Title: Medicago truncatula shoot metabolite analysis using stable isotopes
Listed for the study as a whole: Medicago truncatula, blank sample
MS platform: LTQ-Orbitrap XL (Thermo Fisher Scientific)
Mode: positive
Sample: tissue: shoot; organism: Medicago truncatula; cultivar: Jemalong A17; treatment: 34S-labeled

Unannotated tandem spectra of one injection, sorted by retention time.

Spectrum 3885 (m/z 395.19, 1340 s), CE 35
peak_mz	Height
127.03	3
129.06	3
146.98	5
213.04	2
231.04	20
248.51	2
249.14	17
297.22	2
333.21	4
341.16	7
351.26	4
358.40	2
359.12	11
376.96	100

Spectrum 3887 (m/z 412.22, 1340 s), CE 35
peak_mz	Height
203.15	3
248.98	2
324.29	3
326.20	4
338.42	4
339.04	3
364.28	3
368.25	2
376.96	13
393.48	3
394.37	18
395.07	100
396.55	2
403.10	5

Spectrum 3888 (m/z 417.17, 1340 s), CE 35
peak_mz	Height
227.24	5
271.25	2
331.24	7
355.33	3
373.30	100
399.21	1

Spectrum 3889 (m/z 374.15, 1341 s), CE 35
peak_mz	Height
126.98	37
171.17	10
194.95	12
199.16	11
217.11	26
230.98	22
235.14	10
248.21	10
249.00	18
266.05	9
303.17	16
320.96	58
338.44	25
339.05	100

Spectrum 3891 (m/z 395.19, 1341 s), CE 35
peak_mz	Height
127.03	4
129.10	4
146.98	6
213.00	2
230.99	21
237.09	1
248.96	17
323.20	2
333.18	5
340.95	10
351.18	8
358.22	1
359.03	12
377.00	100

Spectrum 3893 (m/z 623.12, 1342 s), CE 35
peak_mz	Height
271.14	100
447.17	20

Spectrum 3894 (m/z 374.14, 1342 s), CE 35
peak_mz	Height
127.02	36
195.00	13
199.17	15
217.05	27
231.10	23
235.00	10
248.09	8
249.01	23
266.11	12
303.12	13
320.98	52
338.48	33
339.08	100
356.20	11

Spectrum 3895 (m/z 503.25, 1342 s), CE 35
peak_mz	Height
147.18	1
149.10	2
151.24	3
163.19	2
173.19	3
191.15	30
209.11	96
255.08	4
323.11	1
340.99	3
370.93	100
459.24	3
485.09	10
494.26	2

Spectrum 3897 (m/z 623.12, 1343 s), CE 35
peak_mz	Height
271.16	100
272.15	13
447.08	24
448.23	4

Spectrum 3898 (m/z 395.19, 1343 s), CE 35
peak_mz	Height
127.08	3
129.14	3
147.02	5
231.02	16
249.14	10
309.18	4
333.20	4
340.86	8
349.23	2
351.16	30
359.01	9
376.94	100
378.31	2
385.78	4

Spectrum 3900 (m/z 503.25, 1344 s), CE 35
peak_mz	Height
151.11	3
163.19	2
173.24	3
191.14	30
209.06	100
255.11	6
340.79	3
370.99	98
414.92	2
458.58	3
459.40	5
484.12	2
485.31	16
494.47	3

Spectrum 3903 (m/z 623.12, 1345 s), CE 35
peak_mz	Height
271.13	100
272.12	15
447.13	24
448.20	4

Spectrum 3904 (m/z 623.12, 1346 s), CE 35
peak_mz	Height
271.11	100
272.14	79
447.16	14
448.14	25
606.27	1

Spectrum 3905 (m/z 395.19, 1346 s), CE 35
peak_mz	Height
146.93	5
231.03	11
249.08	13
309.21	5
341.15	5
349.16	6
351.22	20
359.03	8
363.30	5
376.93	100
378.14	4
378.92	6
385.63	5
386.26	4

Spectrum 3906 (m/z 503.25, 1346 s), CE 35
peak_mz	Height
173.23	4
191.17	35
209.08	100
255.12	12
323.02	5
340.86	9
370.95	88
441.22	4
442.83	3
457.13	7
459.30	9
467.16	6
485.31	41
494.56	4

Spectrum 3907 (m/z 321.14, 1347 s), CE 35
peak_mz	Height
164.20	4
171.14	2
177.17	1
182.06	100
275.17	3
279.27	1
285.07	4
302.20	7
303.08	37
304.19	3
312.08	1

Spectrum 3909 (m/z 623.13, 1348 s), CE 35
peak_mz	Height
271.13	100
272.11	14
447.14	23
448.26	4

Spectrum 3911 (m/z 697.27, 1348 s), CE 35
peak_mz	Height
528.31	13
535.15	37
538.48	9
539.32	16
540.31	12
557.41	12
647.24	12
661.27	20
662.23	100
663.72	12
664.37	49
665.34	35
678.44	16
679.29	40

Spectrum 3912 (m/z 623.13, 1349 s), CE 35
peak_mz	Height
271.09	94
272.13	100
324.13	2
376.34	1
447.14	12
448.23	31
462.10	1
486.28	2
551.10	1
605.88	6
606.65	2

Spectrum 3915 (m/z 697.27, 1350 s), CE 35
peak_mz	Height
313.20	3
335.10	3
345.09	7
494.35	2
538.39	3
556.36	4
557.35	2
630.12	3
662.15	100
663.27	10
664.26	5
665.26	4
678.24	2
679.27	10

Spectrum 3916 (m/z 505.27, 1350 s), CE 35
peak_mz	Height
175.28	9
193.07	16
211.11	61
257.25	2
343.07	3
373.02	100
461.27	5
473.37	1
486.63	2
487.38	5
496.17	2

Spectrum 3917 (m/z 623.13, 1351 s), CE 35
peak_mz	Height
271.17	100
447.20	23
605.13	1

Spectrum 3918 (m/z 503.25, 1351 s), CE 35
peak_mz	Height
191.19	37
209.18	67
255.08	27
323.12	9
341.29	9
367.16	10
370.49	21
371.11	60
457.16	15
459.30	24
471.24	18
484.58	30
485.36	100
486.26	12

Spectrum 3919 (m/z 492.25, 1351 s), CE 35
peak_mz	Height
191.11	12
209.27	44
227.11	35
429.36	14
435.33	15
436.34	100
439.23	29
446.32	11
448.20	12
456.31	16
457.08	46
474.15	40
474.96	40
483.01	17

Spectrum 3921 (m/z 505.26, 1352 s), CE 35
peak_mz	Height
175.15	7
193.18	12
211.15	50
343.19	2
372.97	100

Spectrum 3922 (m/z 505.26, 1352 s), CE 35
peak_mz	Height
175.20	7
193.05	10
194.18	10
211.22	46
212.27	37
373.13	54
374.14	100
461.28	6
462.26	8
471.05	6
474.39	10
488.20	21
489.24	8
496.77	6

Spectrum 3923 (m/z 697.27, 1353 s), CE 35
peak_mz	Height
526.10	16
528.32	28
539.31	13
540.33	16
557.35	17
631.26	17
647.22	12
653.12	13
661.06	39
662.28	46
664.24	73
665.33	56
678.26	21
679.20	100

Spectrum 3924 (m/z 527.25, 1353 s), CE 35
peak_mz	Height
275.11	14
289.16	2
317.19	5
333.33	3
335.16	11
389.29	2
395.29	100
396.39	7
483.27	7
491.16	2
494.11	40
495.21	25
508.45	3
509.31	4

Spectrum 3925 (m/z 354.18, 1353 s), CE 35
peak_mz	Height
104.95	4
127.02	5
231.02	28
248.50	10
249.11	17
266.23	2
300.35	3
301.03	17
308.04	2
318.83	100
330.12	2
335.34	2
336.27	2
345.30	2

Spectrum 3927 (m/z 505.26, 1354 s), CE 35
peak_mz	Height
175.16	7
193.21	11
211.12	50
343.06	3
372.97	100

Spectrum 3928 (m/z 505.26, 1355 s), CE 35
peak_mz	Height
193.08	14
211.09	62
212.30	40
241.08	13
315.22	13
343.16	16
355.30	13
373.07	93
374.07	100
461.39	14
470.96	11
474.43	19
487.29	27
488.24	53

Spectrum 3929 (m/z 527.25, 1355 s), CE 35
peak_mz	Height
215.21	2
275.22	13
317.20	4
333.08	3
335.14	14
365.10	2
389.30	3
395.33	100
396.39	7
483.36	7
494.22	39
495.27	33
508.25	3
509.30	6

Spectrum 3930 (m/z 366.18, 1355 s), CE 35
peak_mz	Height
127.07	4
169.17	3
186.98	5
213.16	1
231.07	26
248.36	4
249.07	20
312.96	20
330.96	100
347.33	1
348.23	3
349.12	1
357.12	2

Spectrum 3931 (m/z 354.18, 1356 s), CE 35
peak_mz	Height
104.99	4
127.02	6
230.97	29
248.96	24
300.87	19
308.06	4
312.12	3
318.90	100
325.71	2
330.21	3
331.19	2
336.20	4
337.16	2
338.31	2

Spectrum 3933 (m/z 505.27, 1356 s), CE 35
peak_mz	Height
175.15	7
193.11	13
211.14	54
343.20	2
348.31	2
372.96	100
486.24	1
487.08	2

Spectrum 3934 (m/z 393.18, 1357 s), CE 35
peak_mz	Height
127.01	27
144.98	90
148.99	52
149.93	29
280.04	25
331.13	23
349.26	59
357.23	40
361.15	27
363.05	23
374.48	89
375.22	100
376.78	64
384.04	34

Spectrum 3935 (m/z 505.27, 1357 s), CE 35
peak_mz	Height
193.13	8
194.23	8
205.24	7
211.11	36
212.17	32
223.07	7
241.02	10
343.39	6
372.97	25
374.10	100
462.49	8
471.08	6
474.22	14
488.26	29

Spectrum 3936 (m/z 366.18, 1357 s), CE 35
peak_mz	Height
127.09	4
169.19	4
187.03	6
209.17	1
213.09	2
230.56	3
231.19	21
248.89	24
266.24	2
312.93	18
330.88	100
345.30	2
347.57	1
348.26	4

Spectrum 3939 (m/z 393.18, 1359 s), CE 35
peak_mz	Height
126.98	16
145.02	80
149.02	100
150.02	29
167.01	18
249.10	16
260.67	13
278.96	24
280.01	20
357.06	13
373.47	13
374.35	23
375.28	40
376.87	19

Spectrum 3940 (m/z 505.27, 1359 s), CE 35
peak_mz	Height
175.22	12
193.12	17
211.08	69
343.11	4
348.30	20
372.38	10
373.04	100
459.37	4
461.23	16
486.27	5
487.28	21
489.07	4
495.72	3
496.39	7

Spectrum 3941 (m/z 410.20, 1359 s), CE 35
peak_mz	Height
127.05	16
203.04	10
248.08	9
321.23	15
337.17	7
351.18	9
366.25	12
375.04	7
391.44	11
392.47	100
393.09	52
393.99	7
400.58	9
401.26	13

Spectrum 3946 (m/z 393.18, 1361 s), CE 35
peak_mz	Height
145.04	35
148.99	35
150.05	19
280.02	16
344.20	15
347.19	15
349.20	16
357.21	21
361.04	37
374.43	25
375.20	100
376.61	53
377.26	16
383.79	42

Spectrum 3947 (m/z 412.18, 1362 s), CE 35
peak_mz	Height
231.03	11
273.33	5
303.07	13
317.19	4
320.43	8
321.06	52
324.39	6
338.39	31
339.00	100
376.98	30
393.36	10
394.57	26
396.02	4
402.98	5

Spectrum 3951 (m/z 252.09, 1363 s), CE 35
peak_mz	Height
206.06	100
207.18	9
233.95	87
235.07	10

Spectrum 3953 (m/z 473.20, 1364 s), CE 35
peak_mz	Height
189.14	5
207.17	20
224.98	23
297.17	3
383.10	10
384.33	5
411.33	5
413.03	4
427.36	9
429.35	7
437.21	7
454.62	13
455.28	100
463.97	4

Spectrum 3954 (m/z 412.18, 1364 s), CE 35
peak_mz	Height
230.99	6
249.01	4
273.23	4
303.04	8
317.07	4
317.85	3
321.01	40
338.83	100
340.86	3
377.04	54
393.41	11
394.40	29
395.33	7
402.94	4

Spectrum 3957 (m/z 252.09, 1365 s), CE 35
peak_mz	Height
206.07	100
207.14	9
210.20	1
233.96	86
235.07	8
244.13	1

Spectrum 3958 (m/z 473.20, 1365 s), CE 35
peak_mz	Height
189.24	3
207.21	16
223.25	2
224.15	2
225.15	13
383.04	6
384.27	1
427.13	3
428.30	2
429.37	7
437.15	2
455.20	100
457.12	2
464.23	2

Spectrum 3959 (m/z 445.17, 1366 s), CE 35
peak_mz	Height
133.18	1
135.15	3
161.19	2
179.22	8
197.13	100
231.07	4
283.05	1
289.14	2
359.21	1
401.22	9
409.16	6
426.74	4
427.39	4
436.14	2

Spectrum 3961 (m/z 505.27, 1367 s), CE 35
peak_mz	Height
211.21	15
257.23	6
348.22	100
373.06	27
424.39	4
443.12	7
459.18	5
461.32	49
469.29	8
473.25	7
487.11	32
488.46	5
495.51	6
496.37	11

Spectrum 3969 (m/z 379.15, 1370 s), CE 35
peak_mz	Height
213.18	2
333.04	1
347.13	99
348.20	10
361.15	100
362.13	12
368.87	1

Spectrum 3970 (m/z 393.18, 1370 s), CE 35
peak_mz	Height
127.09	20
145.04	54
149.02	19
149.99	14
229.14	17
230.15	22
231.16	17
249.01	9
331.29	7
357.18	39
373.21	10
374.49	24
375.22	100
376.78	20

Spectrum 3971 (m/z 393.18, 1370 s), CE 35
peak_mz	Height
127.11	5
128.97	7
147.05	8
203.16	5
231.06	30
232.99	6
249.06	46
333.17	10
341.14	5
359.18	16
376.27	22
377.08	100
378.44	11
385.42	6

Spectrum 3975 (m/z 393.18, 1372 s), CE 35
peak_mz	Height
127.12	25
145.01	100
149.01	31
150.04	8
167.08	7
229.24	20
231.18	5
249.08	6
260.92	6
279.11	10
280.03	5
356.50	5
357.16	17
375.00	100

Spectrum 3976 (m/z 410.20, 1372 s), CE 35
peak_mz	Height
145.08	3
357.11	2
374.51	1
375.21	7
392.36	19
393.00	100
401.28	2

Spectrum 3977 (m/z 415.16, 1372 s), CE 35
peak_mz	Height
207.13	1
227.19	1
311.24	4
329.22	6
353.26	1
371.28	100
397.24	3

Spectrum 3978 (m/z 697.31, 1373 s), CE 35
peak_mz	Height
528.40	16
535.28	8
539.63	13
540.35	46
597.37	21
605.28	20
629.19	6
646.37	6
647.29	34
661.13	18
664.51	44
665.28	100
678.66	19
679.32	48

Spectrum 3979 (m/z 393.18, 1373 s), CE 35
peak_mz	Height
127.03	7
129.03	7
145.04	10
147.00	7
231.02	25
233.13	9
249.05	38
307.20	7
333.09	7
341.12	8
359.11	15
376.23	23
377.03	100
379.36	6

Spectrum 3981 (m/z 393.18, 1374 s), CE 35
peak_mz	Height
127.02	27
145.00	85
149.06	7
150.12	2
187.13	2
213.20	4
229.13	2
231.24	4
248.97	6
331.14	3
339.31	3
356.58	4
357.23	20
374.99	100

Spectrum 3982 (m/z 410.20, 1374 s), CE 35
peak_mz	Height
145.08	3
357.15	2
375.05	8
392.41	9
393.12	100

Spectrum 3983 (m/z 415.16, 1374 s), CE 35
peak_mz	Height
227.22	2
329.34	7
353.35	1
371.27	100

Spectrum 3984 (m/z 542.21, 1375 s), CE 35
peak_mz	Height
208.25	3
303.21	12
335.19	22
492.31	6
506.28	4
510.24	100
524.17	16
525.13	1

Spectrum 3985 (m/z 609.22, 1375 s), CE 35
peak_mz	Height
219.21	92
271.11	86
361.41	25
400.38	18
446.72	13
467.29	19
479.51	17
554.95	18
565.52	35
572.71	14
576.21	14
590.43	35
591.33	100
599.67	17

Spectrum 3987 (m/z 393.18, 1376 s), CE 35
peak_mz	Height
127.04	25
144.99	81
149.03	3
187.12	2
213.12	4
230.94	5
248.99	6
253.01	1
279.07	2
313.10	1
331.12	3
339.17	3
357.13	24
375.01	100

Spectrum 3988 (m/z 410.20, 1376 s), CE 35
peak_mz	Height
145.15	3
357.05	2
374.61	1
375.24	5
393.00	100

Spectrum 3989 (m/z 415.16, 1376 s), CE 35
peak_mz	Height
227.14	2
329.22	8
353.23	2
371.24	100

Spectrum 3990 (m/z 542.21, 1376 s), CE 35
peak_mz	Height
208.15	3
303.15	11
335.19	23
492.23	6
493.15	1
496.19	1
506.29	5
510.24	100
524.25	17

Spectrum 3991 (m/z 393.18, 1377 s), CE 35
peak_mz	Height
127.10	12
145.06	35
146.05	21
231.01	5
281.29	7
311.36	5
357.09	9
358.06	9
372.46	5
374.51	8
375.17	100
376.19	55
377.86	12
385.01	7

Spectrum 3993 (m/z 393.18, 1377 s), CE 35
peak_mz	Height
127.00	25
144.97	84
149.05	3
187.18	3
213.14	3
231.05	6
248.97	7
253.13	1
279.17	2
313.19	1
331.22	4
339.19	4
357.08	25
375.04	100

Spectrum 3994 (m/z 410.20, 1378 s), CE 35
peak_mz	Height
145.07	3
357.22	2
375.04	6
392.97	100

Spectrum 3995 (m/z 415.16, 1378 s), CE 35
peak_mz	Height
227.22	1
329.24	8
353.29	1
371.28	100

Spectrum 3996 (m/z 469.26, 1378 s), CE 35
peak_mz	Height
251.02	51
301.24	15
307.04	15
309.16	17
393.02	18
394.16	23
412.88	100
425.27	59
433.25	26
437.25	16
441.38	18
451.25	65
452.19	13
460.14	14

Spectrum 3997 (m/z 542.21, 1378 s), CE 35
peak_mz	Height
208.18	3
303.25	12
335.20	24
492.22	5
506.33	5
510.19	100
524.25	17

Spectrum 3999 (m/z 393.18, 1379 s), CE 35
peak_mz	Height
127.07	25
145.08	86
149.08	5
187.09	2
213.15	5
231.15	5
248.98	8
253.19	1
279.02	1
331.19	3
339.15	4
357.15	27
373.01	2
375.06	100

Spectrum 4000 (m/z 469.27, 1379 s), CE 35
peak_mz	Height
201.11	35
251.13	52
288.16	18
293.27	31
307.10	22
309.01	15
325.35	20
383.25	32
407.70	24
412.94	66
423.39	15
425.19	65
441.26	24
451.16	100

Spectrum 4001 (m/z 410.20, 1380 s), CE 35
peak_mz	Height
145.03	3
357.12	2
375.00	8
392.34	12
392.96	100

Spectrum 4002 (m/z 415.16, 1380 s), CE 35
peak_mz	Height
227.22	2
329.24	7
353.31	2
371.30	100

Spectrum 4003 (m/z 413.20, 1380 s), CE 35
peak_mz	Height
215.20	3
233.14	4
247.17	3
251.04	100
267.17	6
272.90	4
301.25	12
308.20	13
309.16	24
369.18	12
394.50	6
395.21	19
396.01	6
404.10	3

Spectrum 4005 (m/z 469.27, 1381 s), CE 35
peak_mz	Height
161.03	9
201.21	2
219.05	2
251.00	35
266.80	3
272.78	2
306.95	3
308.98	5
322.89	5
364.89	4
412.28	17
413.04	100
450.13	2
451.18	3

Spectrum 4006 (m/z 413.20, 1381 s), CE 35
peak_mz	Height
214.97	3
250.49	9
251.17	100
267.04	7
272.94	5
301.26	8
308.37	12
309.10	22
368.71	3
369.38	8
394.49	3
395.30	13
396.10	2
404.15	3

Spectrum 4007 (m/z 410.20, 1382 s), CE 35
peak_mz	Height
144.99	3
357.06	3
374.98	7
392.97	100

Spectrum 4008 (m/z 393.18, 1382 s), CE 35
peak_mz	Height
127.03	14
145.03	52
149.17	3
150.05	3
213.13	3
231.02	4
249.16	4
339.20	3
357.12	16
360.50	3
375.01	100
375.98	2
376.61	6
377.24	5

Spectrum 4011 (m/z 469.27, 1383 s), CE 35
peak_mz	Height
161.00	8
201.18	5
219.06	4
251.09	35
309.05	6
322.98	4
364.88	5
412.23	11
412.89	100
423.32	3
432.10	3
449.33	4
450.20	6
451.16	6

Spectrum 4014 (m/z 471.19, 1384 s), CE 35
peak_mz	Height
137.04	2
145.15	1
147.16	1
163.25	4
165.19	2
179.23	2
187.24	1
205.15	42
223.17	100
385.27	9
427.27	14
452.58	1
453.22	4

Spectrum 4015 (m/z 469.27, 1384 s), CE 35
peak_mz	Height
281.36	14
309.76	12
345.26	16
375.36	12
397.13	13
414.19	13
424.17	12
426.34	26
427.38	46
434.35	13
452.16	81
453.17	35
453.91	15
461.17	100

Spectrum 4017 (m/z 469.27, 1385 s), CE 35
peak_mz	Height
201.11	39
202.19	24
219.05	22
220.18	13
250.99	35
412.92	100
423.22	14
431.10	10
432.12	40
433.21	26
449.34	30
450.19	48
451.09	49
452.22	9

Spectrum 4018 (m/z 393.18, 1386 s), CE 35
peak_mz	Height
127.11	18
144.97	63
149.06	8
150.07	4
231.14	4
339.07	8
357.09	26
360.45	8
361.16	6
369.15	2
374.96	100
376.55	24
377.26	5
383.70	4

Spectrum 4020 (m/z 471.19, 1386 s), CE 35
peak_mz	Height
137.12	1
147.20	1
163.07	4
165.11	3
179.09	4
205.26	33
223.16	100
385.22	5
409.21	1
427.39	11
452.32	1
453.28	5
462.03	1

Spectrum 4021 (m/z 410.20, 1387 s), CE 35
peak_mz	Height
145.15	2
357.09	2
374.97	4
392.95	100

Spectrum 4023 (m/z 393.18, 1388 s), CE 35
peak_mz	Height
127.12	31
144.96	100
149.09	10
150.12	3
187.08	5
231.02	6
248.94	5
279.09	3
339.10	12
356.69	13
357.29	34
374.56	16
375.18	62
376.45	4

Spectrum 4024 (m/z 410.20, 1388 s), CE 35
peak_mz	Height
145.08	2
357.08	2
375.09	3
392.95	100
